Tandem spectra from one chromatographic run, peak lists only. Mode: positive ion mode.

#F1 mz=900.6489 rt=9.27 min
Product m/z | Relative intensity
----- | -----
99.0794 | 21
101.0941 | 8
115.0757 | 14
117.0904 | 22
157.1213 | 8
175.1321 | 20
186.1273 | 10
215.1424 | 8
233.1721 | 17
244.1662 | 13
331.2232 | 8
387.2261 | 9
389.2458 | 16
505.3382 | 13
563.3784 | 15
621.4080 | 21
679.4578 | 21
735.4863 | 13
737.5059 | 17
738.4983 | 12
795.5364 | 18
796.5566 | 8
815.0372 | 10
853.5900 | 11
897.6539 | 16
897.6949 | 17
898.6674 | 16
900.6503 | 100

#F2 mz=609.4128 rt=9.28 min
Product m/z | Relative intensity
----- | -----
81.0307 | 5
87.0460 | 3
99.0789 | 4
117.0892 | 5
166.1325 | 2
176.1355 | 2
186.1267 | 3
215.1445 | 5
235.1592 | 4
244.1637 | 3
247.8302 | 3
267.1755 | 3
267.8426 | 2
273.1858 | 3
302.2068 | 3
331.2151 | 5
380.2416 | 2
389.2426 | 4
417.1937 | 2
437.2634 | 2
438.2889 | 3
447.2921 | 4
487.3211 | 2
503.3176 | 3
505.3264 | 3
563.3696 | 3
609.4137 | 100

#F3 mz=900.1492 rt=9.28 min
Product m/z | Relative intensity
----- | -----
87.0451 | 5
99.0784 | 11
117.0900 | 20
175.1323 | 9
233.1753 | 9
291.2139 | 6
313.1969 | 9
331.2243 | 7
389.2567 | 10
390.2523 | 5
447.2918 | 12
448.2985 | 8
503.3115 | 6
505.3380 | 15
563.3688 | 12
621.4221 | 9
677.4422 | 7
679.4710 | 20
737.5019 | 17
795.5361 | 13
796.5514 | 6
797.5638 | 6
853.5931 | 10
897.1700 | 6
897.2944 | 6
897.6733 | 9
898.1799 | 7
900.1489 | 100

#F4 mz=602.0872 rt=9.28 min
Product m/z | Relative intensity
----- | -----
81.0308 | 100
87.0418 | 51
99.0793 | 30
117.0926 | 74
175.1362 | 55
186.1260 | 88
215.1472 | 37
228.8202 | 45
233.1723 | 69
244.1673 | 56
247.1590 | 31
247.8346 | 57
273.1836 | 31
302.2116 | 32
305.8648 | 36
313.1989 | 30
341.2173 | 30
380.2473 | 33
389.2401 | 40
409.2739 | 46
429.2887 | 37
438.2916 | 30
438.7876 | 30
447.2938 | 69
496.3256 | 34
503.3259 | 40
505.3363 | 53
563.3900 | 33

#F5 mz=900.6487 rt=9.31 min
Product m/z | Relative intensity
----- | -----
115.0732 | 7
117.0921 | 15
157.1026 | 4
175.1329 | 9
233.1770 | 5
244.1699 | 5
273.1848 | 5
389.2537 | 11
447.2940 | 11
505.3357 | 14
563.3784 | 10
564.3887 | 4
621.4177 | 20
622.4188 | 4
679.4589 | 14
680.4579 | 5
737.5010 | 12
738.5005 | 6
795.5386 | 10
853.5916 | 8
891.6445 | 4
892.1322 | 6
892.6319 | 4
897.6628 | 16
898.1795 | 12
898.6854 | 10
899.1401 | 16
900.6479 | 100

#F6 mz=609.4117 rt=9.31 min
Product m/z | Relative intensity
----- | -----
87.0417 | 2
115.0726 | 2
117.0923 | 3
186.1243 | 3
215.1467 | 2
228.8170 | 3
233.1795 | 3
247.8338 | 2
248.1695 | 3
267.1797 | 4
286.8473 | 2
305.8777 | 2
329.1894 | 2
380.2466 | 3
389.2601 | 2
447.2896 | 3
448.2909 | 2
467.3126 | 2
496.3254 | 3
505.3369 | 2
545.3524 | 1
609.4144 | 100

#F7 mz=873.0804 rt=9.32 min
Product m/z | Relative intensity
----- | -----
87.0436 | 12
117.0918 | 2
200.1224 | 2
207.1215 | 2
215.1466 | 2
229.1464 | 2
233.1727 | 2
258.1680 | 3
280.2669 | 2
287.1865 | 2
345.2276 | 2
403.2657 | 2
593.2676 | 2
649.4163 | 2
692.6478 | 4
707.4498 | 2
710.6628 | 12
711.6708 | 4
737.4929 | 2
820.5495 | 3
849.5718 | 5
850.0843 | 5
850.5728 | 4
869.6531 | 2
870.1012 | 32
870.6017 | 27
871.1080 | 16
873.0820 | 100

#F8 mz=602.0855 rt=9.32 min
Product m/z | Relative intensity
----- | -----
81.0314 | 32
87.0435 | 18
99.0788 | 30
108.0865 | 14
117.0902 | 100
157.1031 | 19
175.1322 | 33
186.1259 | 56
233.1741 | 21
243.1590 | 17
244.1659 | 27
247.1560 | 19
247.8347 | 28
273.1900 | 19
286.8653 | 13
291.2194 | 19
302.2070 | 18
331.7383 | 14
380.2452 | 22
389.2540 | 34
409.2669 | 51
438.2838 | 25
447.3010 | 27
467.3105 | 27
496.3242 | 15
525.8665 | 14
563.3785 | 14
599.4387 | 17

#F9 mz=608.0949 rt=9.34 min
Product m/z | Relative intensity
----- | -----
99.0797 | 74
117.0901 | 43
157.1074 | 29
175.1374 | 57
186.1238 | 58
215.1485 | 60
228.8171 | 26
247.8316 | 99
267.1787 | 46
273.1815 | 64
305.8740 | 25
325.2131 | 25
389.2470 | 100
409.2556 | 27
409.7685 | 43
438.2869 | 33
438.7941 | 34
447.2919 | 73
467.3008 | 29
496.8326 | 27
505.3398 | 46
561.3558 | 43
563.3783 | 69
564.3756 | 29
605.4041 | 47

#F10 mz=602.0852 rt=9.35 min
Product m/z | Relative intensity
----- | -----
81.0306 | 50
87.0438 | 35
99.0803 | 30
101.0948 | 33
108.0852 | 29
117.0908 | 100
175.1320 | 71
177.1192 | 27
186.1249 | 73
215.1452 | 46
228.8178 | 31
233.1726 | 35
244.1656 | 58
247.8311 | 88
248.1638 | 55
267.1749 | 61
273.1874 | 39
286.8575 | 30
302.2079 | 33
380.2443 | 33
389.2508 | 55
409.2728 | 35
438.7896 | 32
447.2924 | 59
496.3333 | 44
505.3336 | 34
563.3723 | 33
599.4034 | 33

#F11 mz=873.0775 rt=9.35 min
Product m/z | Relative intensity
----- | -----
87.0429 | 16
115.0738 | 4
117.0911 | 2
157.1245 | 3
175.1344 | 4
200.1192 | 5
203.1257 | 2
204.1241 | 2
215.1657 | 2
228.1314 | 2
258.1645 | 2
262.2568 | 2
475.2931 | 2
593.2691 | 2
621.4244 | 3
710.6805 | 4
711.6642 | 3
764.8580 | 3
821.0464 | 4
849.5735 | 10
850.0801 | 8
850.5751 | 2
851.0818 | 2
870.1003 | 29
870.6036 | 30
871.0258 | 2
871.1036 | 14
873.0794 | 100

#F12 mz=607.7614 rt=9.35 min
Product m/z | Relative intensity
----- | -----
81.0295 | 27
87.0455 | 30
99.0788 | 24
117.0907 | 73
175.1361 | 35
186.1258 | 33
244.1659 | 28
247.8315 | 55
248.1684 | 26
267.1754 | 45
273.1896 | 29
273.6969 | 23
286.8600 | 33
305.8716 | 40
325.2167 | 18
380.2453 | 19
389.2512 | 42
409.2626 | 21
429.2912 | 26
438.2846 | 24
445.2798 | 20
447.2935 | 100
467.3162 | 18
503.3217 | 22
505.3328 | 49
563.3811 | 46
604.4072 | 19
605.4141 | 25

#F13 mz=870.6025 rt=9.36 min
Product m/z | Relative intensity
----- | -----
87.0437 | 53
99.0792 | 7
157.1215 | 9
175.1350 | 13
197.1102 | 7
207.1218 | 9
233.1723 | 7
258.1608 | 7
261.1741 | 8
282.6981 | 8
533.2469 | 7
534.2627 | 8
593.2734 | 11
692.6497 | 7
710.6605 | 22
711.6724 | 15
786.0199 | 10
820.5609 | 7
823.5425 | 7
849.5792 | 31
850.0751 | 31
850.5847 | 18
851.0807 | 13
851.5714 | 8
867.6198 | 27
868.1377 | 14
868.6357 | 8
870.5956 | 100

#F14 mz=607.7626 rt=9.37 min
Product m/z | Relative intensity
----- | -----
81.0302 | 55
87.0424 | 32
99.0809 | 52
101.0939 | 33
117.0901 | 48
157.1026 | 30
157.1242 | 46
175.1321 | 77
215.1458 | 81
233.1774 | 29
244.1638 | 32
247.8299 | 100
267.1815 | 78
273.1852 | 34
286.8580 | 27
305.8750 | 50
325.8855 | 35
380.2480 | 40
389.2518 | 67
438.2884 | 30
445.2804 | 29
447.2933 | 67
467.3126 | 74
505.3308 | 53
516.3441 | 45
525.3538 | 46
561.3727 | 50
563.3756 | 54

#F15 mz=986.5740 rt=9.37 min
Product m/z | Relative intensity
----- | -----
902.1135 | 9
902.6221 | 100
903.1276 | 83
903.6280 | 49
904.1287 | 18
904.6210 | 6

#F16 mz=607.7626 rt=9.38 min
Product m/z | Relative intensity
----- | -----
81.0307 | 37
117.0913 | 64
157.1198 | 32
175.1325 | 29
186.1248 | 44
233.1753 | 22
244.1649 | 27
247.8294 | 100
248.1628 | 24
267.1767 | 20
293.1752 | 21
305.8759 | 27
313.1951 | 20
325.2182 | 20
331.2248 | 27
389.2529 | 49
409.2702 | 35
447.2897 | 36
505.3352 | 49
525.3531 | 23
563.3757 | 69
604.4151 | 21
605.3982 | 25
605.4403 | 26

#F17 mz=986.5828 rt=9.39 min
Product m/z | Relative intensity
----- | -----
901.6317 | 3
902.1209 | 4
902.6270 | 89
903.1217 | 100
903.6320 | 38
904.1401 | 23
904.6404 | 8
905.1353 | 3
982.6304 | 3

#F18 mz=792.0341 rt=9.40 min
Product m/z | Relative intensity
----- | -----
81.0340 | 6
99.0826 | 10
115.0722 | 7
157.1161 | 12
166.1257 | 5
190.9013 | 15
197.1188 | 5
206.1400 | 9
227.1976 | 5
233.1511 | 6
233.1763 | 6
235.1612 | 10
244.1663 | 11
267.1743 | 7
298.2946 | 5
306.1988 | 5
443.3527 | 5
740.0073 | 5
747.4771 | 6
768.5081 | 10
769.0463 | 6
769.5324 | 7
788.5399 | 9
789.0627 | 32
789.4638 | 5
789.5421 | 25
790.0593 | 15
792.0326 | 100

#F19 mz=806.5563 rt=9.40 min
Product m/z | Relative intensity
----- | -----
87.0477 | 5
117.0883 | 12
151.1132 | 5
157.1262 | 15
175.1362 | 7
203.1301 | 6
233.1753 | 6
235.1630 | 10
259.1331 | 5
274.1848 | 6
287.6923 | 7
373.1555 | 5
435.3008 | 5
487.3875 | 5
559.0799 | 8
576.3812 | 6
714.7769 | 5
727.5084 | 6
728.5013 | 8
773.1381 | 6
786.5414 | 6
802.4303 | 7
802.5331 | 13
802.5970 | 25
803.6219 | 8
804.1062 | 9
804.5707 | 16
806.5540 | 100

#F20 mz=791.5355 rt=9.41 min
Product m/z | Relative intensity
----- | -----
87.0424 | 6
99.0770 | 8
115.0795 | 5
157.1224 | 24
206.1402 | 7
215.1556 | 12
227.2077 | 9
233.1723 | 6
235.1505 | 5
247.8375 | 5
264.1842 | 7
322.2248 | 6
359.8105 | 6
365.1357 | 8
371.2405 | 8
446.2358 | 7
697.5386 | 5
747.4838 | 7
768.5267 | 16
769.0268 | 5
778.1794 | 8
787.5574 | 8
788.5512 | 8
788.5963 | 6
788.8645 | 7
789.0615 | 21
789.5530 | 26
791.5342 | 100

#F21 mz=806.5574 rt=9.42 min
Product m/z | Relative intensity
----- | -----
107.0856 | 4
147.0797 | 6
157.1258 | 12
175.1298 | 4
177.1626 | 4
202.1133 | 5
206.1355 | 7
215.1426 | 8
265.9231 | 5
268.1596 | 5
291.2166 | 5
353.2350 | 6
360.2456 | 4
429.2912 | 8
437.2867 | 4
445.2786 | 6
728.0135 | 6
728.5318 | 5
730.4457 | 4
754.1802 | 4
802.5935 | 9
802.6373 | 5
803.6082 | 18
804.0850 | 33
804.2212 | 9
804.5789 | 27
804.9783 | 7
806.5561 | 100

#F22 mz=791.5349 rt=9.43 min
Product m/z | Relative intensity
----- | -----
87.0438 | 10
99.0793 | 23
101.0990 | 8
115.0742 | 6
117.0863 | 6
157.1232 | 17
158.1312 | 6
173.1137 | 5
173.1486 | 6
175.1306 | 5
206.1357 | 5
227.2075 | 5
235.1593 | 5
293.2034 | 11
429.2794 | 6
466.2853 | 5
627.4099 | 5
689.4513 | 10
768.5197 | 7
769.0143 | 7
769.5315 | 7
770.5079 | 7
787.5331 | 5
787.5818 | 6
788.5360 | 7
789.0527 | 30
789.5637 | 42
791.5363 | 100

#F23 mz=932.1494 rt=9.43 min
Product m/z | Relative intensity
----- | -----
87.0427 | 4
175.1379 | 3
193.1422 | 3
233.1799 | 3
291.2282 | 3
337.1034 | 5
375.2557 | 2
429.2811 | 4
447.2958 | 4
563.3718 | 2
621.4681 | 3
669.4736 | 2
677.4454 | 3
679.4695 | 6
680.4517 | 2
795.5429 | 5
844.0585 | 3
853.5905 | 5
880.9525 | 3
907.6158 | 3
928.6292 | 6
929.1799 | 14
929.4821 | 2
929.6776 | 32
930.1621 | 9
930.4956 | 3
930.6282 | 22
932.1462 | 100

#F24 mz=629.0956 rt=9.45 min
Product m/z | Relative intensity
----- | -----
87.0433 | 3
117.0903 | 10
157.1184 | 5
175.1291 | 5
190.8930 | 3
229.1514 | 3
247.1668 | 3
247.8321 | 4
305.2010 | 4
305.8688 | 5
337.1126 | 6
409.2708 | 3
447.2984 | 4
448.2883 | 3
593.2345 | 4
621.4136 | 4
621.5466 | 3
626.4704 | 4
626.7203 | 5
627.3835 | 3
627.4739 | 6
629.0941 | 100

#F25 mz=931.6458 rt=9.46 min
Product m/z | Relative intensity
----- | -----
99.0818 | 2
101.0696 | 1
117.0934 | 2
175.1356 | 2
186.1234 | 1
233.1694 | 2
255.1570 | 1
329.1908 | 1
331.2214 | 2
429.3014 | 1
505.3320 | 1
563.3725 | 2
603.4097 | 2
679.4512 | 2
737.4940 | 2
738.5096 | 1
795.5505 | 2
844.5604 | 2
845.0818 | 1
880.9520 | 1
927.6482 | 2
927.7007 | 2
928.1602 | 4
928.6612 | 8
929.1625 | 15
929.6680 | 23
929.7480 | 1
931.6462 | 100

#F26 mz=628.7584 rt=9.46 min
Product m/z | Relative intensity
----- | -----
81.0293 | 5
87.0423 | 3
115.0764 | 3
117.0897 | 9
157.1024 | 4
185.1153 | 4
190.9068 | 3
215.1444 | 4
248.1665 | 3
269.0474 | 3
273.1882 | 6
286.8586 | 4
445.2737 | 3
495.3227 | 3
496.8380 | 4
525.8593 | 4
561.3685 | 3
563.3740 | 5
619.3981 | 3
626.7579 | 5
628.7613 | 100

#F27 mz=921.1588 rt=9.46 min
Product m/z | Relative intensity
----- | -----
99.0798 | 44
101.0978 | 20
115.0769 | 22
117.0908 | 100
157.1202 | 27
175.1340 | 59
186.1239 | 27
233.1747 | 53
244.1653 | 42
273.1856 | 46
302.7089 | 31
321.9281 | 24
331.2224 | 20
445.2741 | 21
447.2945 | 62
563.3817 | 23
565.9624 | 21
621.4238 | 36
677.9799 | 33
737.4986 | 37
789.9900 | 35
795.5411 | 54
853.5886 | 27
916.6180 | 30
917.1207 | 52
917.6240 | 23
919.2995 | 40
919.6291 | 24

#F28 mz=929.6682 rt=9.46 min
Product m/z | Relative intensity
----- | -----
81.0299 | 9
99.0800 | 15
101.0683 | 9
117.0927 | 22
157.1044 | 12
175.1338 | 13
215.1509 | 13
360.2561 | 11
389.2494 | 10
447.2986 | 23
503.3136 | 9
505.3274 | 16
561.3488 | 12
563.3730 | 26
621.4216 | 13
622.4183 | 13
677.4346 | 11
679.4594 | 12
737.4982 | 18
738.4988 | 9
795.5403 | 25
844.0537 | 12
853.5851 | 13
912.6234 | 9
921.0873 | 10
926.6818 | 14
927.6544 | 15
929.6719 | 100

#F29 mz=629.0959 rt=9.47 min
Product m/z | Relative intensity
----- | -----
81.0311 | 4
115.0758 | 3
117.0906 | 6
175.1309 | 3
186.1244 | 7
190.9036 | 4
233.1767 | 2
244.1700 | 3
247.8335 | 3
267.1732 | 3
302.2124 | 2
325.2178 | 5
363.9119 | 2
438.2858 | 5
467.3095 | 2
496.3245 | 5
497.3300 | 2
505.3312 | 3
561.3847 | 2
563.3776 | 5
621.4262 | 3
622.4556 | 3
627.4266 | 4
627.4805 | 2
629.0983 | 100

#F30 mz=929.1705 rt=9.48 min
Product m/z | Relative intensity
----- | -----
99.0738 | 6
115.0754 | 6
117.0908 | 9
175.1316 | 6
233.1766 | 10
244.1671 | 5
273.1880 | 6
331.2086 | 8
445.2700 | 7
447.2922 | 9
503.3140 | 8
505.3360 | 12
563.3782 | 11
619.4014 | 6
621.4250 | 13
679.4592 | 15
737.5049 | 13
738.5104 | 18
793.5450 | 7
795.5391 | 12
843.5494 | 7
853.5868 | 8
911.6142 | 8
921.6602 | 7
925.6247 | 7
926.6862 | 10
927.1842 | 10
929.1664 | 100

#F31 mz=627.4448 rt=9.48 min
Product m/z | Relative intensity
----- | -----
99.0794 | 65
117.0908 | 100
157.1172 | 32
186.1260 | 60
215.1351 | 23
233.1783 | 33
247.8280 | 33
267.1815 | 24
273.1948 | 35
286.8611 | 48
360.2479 | 31
371.2440 | 23
409.2619 | 32
445.2806 | 24
447.2959 | 38
467.3091 | 29
496.3247 | 32
505.3329 | 35
561.3610 | 23
563.3829 | 33
621.4219 | 45
627.4410 | 42

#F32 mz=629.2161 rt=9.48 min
Product m/z | Relative intensity
----- | -----
87.0621 | 2
99.0997 | 2
115.0967 | 3
117.1141 | 4
157.1324 | 4
175.1677 | 4
186.1611 | 8
215.1827 | 3
228.8614 | 4
233.2236 | 3
244.2117 | 2
247.8817 | 4
248.2148 | 3
267.2290 | 3
285.9098 | 2
286.9128 | 2
305.9256 | 2
325.2778 | 4
351.2931 | 3
389.3237 | 4
409.3439 | 4
438.3693 | 2
447.3864 | 2
496.4253 | 2
496.9234 | 2
563.4852 | 3
627.5694 | 3
629.2166 | 100

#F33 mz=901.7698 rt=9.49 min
Product m/z | Relative intensity
----- | -----
87.0607 | 12
101.1167 | 3
157.1522 | 2
203.1689 | 2
229.1878 | 3
233.2200 | 3
255.7362 | 2
261.2173 | 2
417.3194 | 1
563.5052 | 1
679.6027 | 1
707.5909 | 2
826.7558 | 1
855.7554 | 2
878.7686 | 8
879.2707 | 8
879.7702 | 5
880.2563 | 2
897.8147 | 2
898.3156 | 2
898.8265 | 2
899.1152 | 2
899.2971 | 24
899.6811 | 2
899.7960 | 26
900.0694 | 2
900.1335 | 3
901.7723 | 100

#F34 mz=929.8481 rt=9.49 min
Product m/z | Relative intensity
----- | -----
87.0591 | 11
99.0981 | 14
117.1132 | 24
175.1660 | 11
264.2340 | 8
273.2455 | 11
331.2758 | 11
390.3260 | 7
447.3835 | 21
505.4324 | 13
563.4852 | 26
621.5400 | 20
622.5403 | 9
679.5915 | 30
680.5953 | 15
737.6418 | 11
738.6472 | 10
795.7067 | 17
796.7001 | 8
844.7174 | 7
853.7418 | 14
920.8243 | 7
921.3433 | 7
926.8582 | 8
927.3677 | 14
927.8738 | 10
928.3419 | 18
929.8478 | 100

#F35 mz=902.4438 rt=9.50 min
Product m/z | Relative intensity
----- | -----
87.0775 | 12
101.1328 | 2
117.1356 | 3
145.1405 | 1
175.1972 | 2
200.1977 | 2
203.2024 | 2
229.2282 | 1
233.2601 | 2
244.2609 | 2
365.2756 | 2
591.5892 | 1
849.8979 | 2
850.3940 | 1
855.9224 | 1
878.9385 | 5
879.4299 | 7
879.9309 | 2
898.4803 | 1
898.6335 | 1
898.9809 | 2
899.2819 | 3
899.4608 | 28
899.6196 | 4
899.9670 | 34
900.0521 | 1
900.4698 | 17
902.4442 | 100

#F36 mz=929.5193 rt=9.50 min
Product m/z | Relative intensity
----- | -----
81.0636 | 8
99.1176 | 11
117.1360 | 22
175.1990 | 16
371.3850 | 8
389.3988 | 13
447.4618 | 9
503.5082 | 10
505.5284 | 17
563.5878 | 20
564.5925 | 12
621.6523 | 24
622.6559 | 10
679.7245 | 17
680.7270 | 17
735.7664 | 10
737.7805 | 15
738.7993 | 15
795.8484 | 23
796.8441 | 9
844.8929 | 11
853.9084 | 22
854.9149 | 17
911.9772 | 17
926.0408 | 10
927.0443 | 20
927.5446 | 17
929.5222 | 100

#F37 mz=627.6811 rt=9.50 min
Product m/z | Relative intensity
----- | -----
81.0624 | 49
99.1169 | 38
101.1331 | 33
117.1358 | 100
175.1994 | 35
186.1955 | 53
215.2284 | 55
228.9060 | 32
233.2614 | 47
244.2584 | 37
244.7594 | 36
247.9251 | 49
267.2840 | 42
273.2864 | 31
287.3085 | 28
305.9836 | 40
380.3866 | 54
389.3966 | 38
409.4259 | 29
438.4523 | 28
447.4642 | 37
496.5150 | 31
503.5101 | 29
505.5270 | 85
561.5647 | 32
563.5921 | 56
621.6535 | 33
627.6871 | 100

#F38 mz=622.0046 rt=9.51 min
Product m/z | Relative intensity
----- | -----
81.0612 | 36
87.0770 | 27
99.1174 | 16
117.1359 | 41
137.1577 | 19
157.1810 | 39
175.1961 | 51
186.1996 | 20
215.2285 | 37
233.2612 | 35
244.2615 | 27
247.9264 | 32
267.2773 | 23
273.2907 | 24
286.9751 | 17
302.3210 | 27
380.3898 | 24
389.3966 | 36
409.4240 | 22
438.4552 | 20
467.4921 | 36
487.5067 | 17
563.5894 | 24
618.9916 | 27
619.3106 | 22
619.5352 | 18
619.6016 | 100
619.6705 | 29

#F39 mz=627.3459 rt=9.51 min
Product m/z | Relative intensity
----- | -----
81.0618 | 80
99.1181 | 45
101.1343 | 34
115.1204 | 48
117.1355 | 100
175.1997 | 56
186.1935 | 79
215.2262 | 64
233.2635 | 58
244.2598 | 48
247.9245 | 88
248.2592 | 45
267.2782 | 94
273.2914 | 47
286.9719 | 32
302.3223 | 38
325.3438 | 57
344.6944 | 35
389.4011 | 32
429.4455 | 34
438.4492 | 37
447.4610 | 41
467.4849 | 44
503.5087 | 33
505.5262 | 55
563.5926 | 50
621.6554 | 64
622.6592 | 38

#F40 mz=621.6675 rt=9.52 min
Product m/z | Relative intensity
----- | -----
81.0611 | 55
99.1174 | 53
101.1343 | 32
115.1199 | 30
117.1338 | 76
157.1626 | 35
175.1981 | 41
186.1945 | 100
215.2244 | 48
233.2637 | 63
244.2564 | 64
247.9246 | 74
248.2529 | 30
267.2800 | 75
273.2912 | 30
302.3179 | 45
351.3567 | 33
380.3934 | 28
389.3988 | 79
409.4236 | 30
438.4573 | 56
447.4645 | 66
467.4827 | 31
505.5253 | 34
563.5911 | 40
619.3187 | 93
619.5990 | 71
619.6471 | 80

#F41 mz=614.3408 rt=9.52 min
Product m/z | Relative intensity
----- | -----
81.0597 | 17
87.0770 | 22
99.1186 | 20
108.1274 | 78
115.1176 | 32
117.1358 | 100
137.1570 | 31
157.1836 | 22
166.1909 | 29
175.1994 | 48
186.1923 | 40
195.2232 | 15
195.8788 | 11
196.2131 | 13
206.2200 | 14
215.2269 | 53
233.2628 | 33
273.2861 | 12
291.3225 | 15
389.3954 | 30
398.4328 | 15
447.4542 | 25
505.5300 | 23
563.5917 | 24
589.1171 | 11
611.6166 | 31
612.1253 | 18
612.6475 | 19

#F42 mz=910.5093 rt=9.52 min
Product m/z | Relative intensity
----- | -----
87.0770 | 27
99.1177 | 64
101.1335 | 62
108.1315 | 22
115.1191 | 28
117.1354 | 100
118.1420 | 15
137.1605 | 23
157.1828 | 42
159.1976 | 22
175.1997 | 97
176.2044 | 21
204.2322 | 26
227.0513 | 13
233.2649 | 63
233.7699 | 17
234.2637 | 31
262.2950 | 33
291.3291 | 59
291.8295 | 17
320.3626 | 15
320.8581 | 20
349.3935 | 28
475.4740 | 17
541.6003 | 14
649.6663 | 15
863.9044 | 14
907.9765 | 16

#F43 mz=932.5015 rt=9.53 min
Product m/z | Relative intensity
----- | -----
117.1335 | 1
175.1991 | 2
233.2623 | 1
273.2950 | 1
313.3213 | 1
331.3387 | 1
389.4022 | 1
447.4665 | 1
505.5261 | 2
563.5916 | 1
564.5954 | 1
621.6514 | 2
679.7170 | 3
737.7834 | 2
795.8464 | 2
796.8593 | 1
853.9125 | 1
854.9129 | 1
911.9722 | 1
921.5150 | 1
928.5137 | 1
929.0188 | 2
929.5193 | 18
929.9037 | 1
930.0235 | 18
930.5279 | 9
930.9939 | 9
932.5010 | 100

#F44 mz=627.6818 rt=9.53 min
Product m/z | Relative intensity
----- | -----
81.0626 | 37
99.1190 | 24
117.1354 | 100
175.2003 | 25
186.1927 | 57
215.2207 | 23
233.2623 | 44
244.2566 | 23
247.9256 | 43
248.2601 | 27
267.2859 | 34
286.9666 | 25
302.3198 | 34
305.9858 | 26
306.3221 | 46
331.3361 | 40
344.6966 | 20
380.3917 | 22
389.4051 | 52
438.4596 | 46
447.4673 | 47
467.4871 | 24
505.5249 | 61
525.5566 | 25
561.5831 | 27
563.5825 | 36
621.6516 | 84
622.6620 | 22

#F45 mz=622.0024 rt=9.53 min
Product m/z | Relative intensity
----- | -----
81.0595 | 38
99.1185 | 57
101.1328 | 42
117.1355 | 59
157.1767 | 35
175.1990 | 76
186.1949 | 70
215.2281 | 58
228.9082 | 36
233.2621 | 56
244.2592 | 36
247.9233 | 57
248.2585 | 48
273.2913 | 52
302.3244 | 50
380.3901 | 68
389.3981 | 76
409.4228 | 63
447.4624 | 100
467.4905 | 40
467.9892 | 44
496.5224 | 56
503.5106 | 36
505.5306 | 88
563.5888 | 57
564.6024 | 49
618.9859 | 58
619.6003 | 89

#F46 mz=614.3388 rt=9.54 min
Product m/z | Relative intensity
----- | -----
81.0615 | 39
87.0767 | 46
99.1174 | 52
101.1356 | 28
108.1271 | 88
115.1187 | 45
117.1351 | 100
137.1597 | 43
157.1805 | 22
158.1873 | 19
166.1920 | 66
175.2011 | 77
186.1970 | 58
195.2211 | 27
195.8784 | 32
204.2273 | 18
215.2411 | 57
233.2657 | 40
244.2583 | 39
254.2726 | 21
273.2901 | 36
387.3889 | 25
389.3983 | 38
447.4626 | 42
448.4694 | 21
505.5308 | 25
611.6186 | 52
612.1257 | 40

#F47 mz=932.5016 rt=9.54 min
Product m/z | Relative intensity
----- | -----
81.0616 | 1
99.1172 | 1
115.1196 | 1
117.1362 | 1
175.1992 | 1
389.4010 | 1
447.4637 | 2
505.5286 | 2
563.5910 | 2
621.6568 | 2
622.6569 | 1
679.7211 | 3
680.7238 | 1
737.7828 | 2
738.7866 | 1
795.8442 | 2
796.8497 | 1
853.9025 | 1
854.9143 | 1
911.9722 | 1
921.0027 | 1
928.5416 | 1
929.0113 | 1
929.5227 | 15
930.0245 | 14
930.5255 | 9
931.0015 | 7
932.5024 | 100

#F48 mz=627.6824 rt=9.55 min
Product m/z | Relative intensity
----- | -----
81.0615 | 50
117.1349 | 84
175.1961 | 36
186.1955 | 60
215.2250 | 47
233.2620 | 63
244.2648 | 44
247.9234 | 79
267.2777 | 82
273.2956 | 49
286.9689 | 35
287.2987 | 42
302.3209 | 65
305.9860 | 81
317.2940 | 44
364.0572 | 49
380.3882 | 63
389.4010 | 67
409.4207 | 40
438.4469 | 35
447.4609 | 76
497.0216 | 45
505.5256 | 96
525.5496 | 41
563.5918 | 85
621.6561 | 83
622.6656 | 40
627.6843 | 100

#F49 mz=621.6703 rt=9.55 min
Product m/z | Relative intensity
----- | -----
81.0615 | 70
99.1156 | 42
117.1354 | 100
175.2002 | 58
186.1960 | 62
215.2259 | 70
233.2619 | 40
244.2589 | 63
247.9245 | 70
267.2791 | 69
273.2935 | 63
302.3221 | 47
305.9876 | 42
313.3170 | 52
331.3444 | 44
371.3830 | 44
380.3899 | 57
389.3980 | 65
409.4220 | 47
438.4530 | 55
438.9613 | 43
447.4626 | 93
496.5160 | 71
505.5258 | 77
563.5909 | 45
618.9834 | 53
619.3157 | 70
619.6180 | 78

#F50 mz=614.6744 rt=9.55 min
Product m/z | Relative intensity
----- | -----
81.0620 | 28
87.0771 | 29
99.1180 | 65
108.1278 | 65
115.1194 | 33
117.1356 | 100
137.1603 | 60
157.1786 | 30
166.1926 | 41
175.1994 | 39
186.1923 | 25
195.2277 | 20
195.8764 | 44
215.2284 | 46
233.2630 | 48
234.9312 | 16
244.2583 | 40
244.7636 | 17
253.9450 | 16
320.3620 | 14
331.3345 | 24
389.3916 | 23
409.4271 | 13
447.4650 | 24
563.5869 | 21
611.6211 | 39
612.1304 | 32
612.6196 | 21

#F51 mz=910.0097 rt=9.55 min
Product m/z | Relative intensity
----- | -----
83.1163 | 13
87.0755 | 33
99.1162 | 60
101.1343 | 29
108.1274 | 41
115.1192 | 63
117.1346 | 77
118.1406 | 28
137.1576 | 32
157.1839 | 41
159.1970 | 17
166.1921 | 17
175.1983 | 100
176.2035 | 13
195.2231 | 19
204.2344 | 23
233.2679 | 62
234.2682 | 13
258.7702 | 22
262.2982 | 42
262.7982 | 15
291.3246 | 44
345.3567 | 14
407.4613 | 22
541.6028 | 13
657.7232 | 17
715.7809 | 15
737.7820 | 13

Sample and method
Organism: Homo sapiens
Instrument: maXis
Material: feces
Dataset: Danone fermentation study
MassIVE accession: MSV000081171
